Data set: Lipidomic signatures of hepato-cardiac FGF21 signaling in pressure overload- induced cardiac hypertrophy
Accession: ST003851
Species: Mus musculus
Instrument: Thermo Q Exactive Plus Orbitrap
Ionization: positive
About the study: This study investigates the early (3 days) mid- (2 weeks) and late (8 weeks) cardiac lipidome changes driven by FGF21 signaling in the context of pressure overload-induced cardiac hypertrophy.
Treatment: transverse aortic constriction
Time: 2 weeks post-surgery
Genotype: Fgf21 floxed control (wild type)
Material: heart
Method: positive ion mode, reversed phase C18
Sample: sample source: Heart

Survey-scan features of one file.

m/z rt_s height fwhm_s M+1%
227.1271 900 1.6e5 24 -
432.2373 900 1.1e5 44 -
181.1218 900 9.5e4 14 -
890.7217 901 8.9e5 9 51
917.7195 901 2.0e5 18 -
783.5720 901 1.6e5 24 -
267.1585 901 1.3e5 46 -
891.7052 901 1.1e5 7 -
799.6677 901 1.1e5 12 -
665.4591 901 1.1e5 20 -
634.5391 903 1.8e6 14 36
854.7226 903 1.7e6 6 61
1499.9897 903 1.2e6 10 -
940.7372 903 1.1e6 5 -
874.7249 903 4.8e5 12 48
958.7848 903 3.4e5 16 -
712.6446 903 3.1e5 12 -
828.7063 903 2.5e5 10 -
643.5289 903 2.5e5 12 -
900.7399 903 2.5e5 12 44
648.4607 903 1.4e5 22 -
334.1850 903 1.4e5 26 -
153.0906 903 1.3e5 26 -
1488.9329 903 1.1e5 7 -
478.3004 903 1.0e5 14 -
735.5717 903 9.4e4 24 -
984.8014 905 1.7e6 6 77
1012.8312 905 1.6e6 10 76
865.7078 905 1.1e6 6 -
1026.8473 905 6.6e5 6 72
675.5346 905 2.8e5 8 -
1429.9923 905 2.3e5 10 -
760.6401 905 1.0e5 18 -
372.3462 905 9.6e4 15 -
168.1015 905 9.3e4 24 -
878.7229 907 1.6e6 6 62
587.5036 907 1.3e6 9 -
1044.7983 907 1.2e6 18 73
904.7380 907 9.6e5 10 62
764.6759 907 8.1e5 9 54
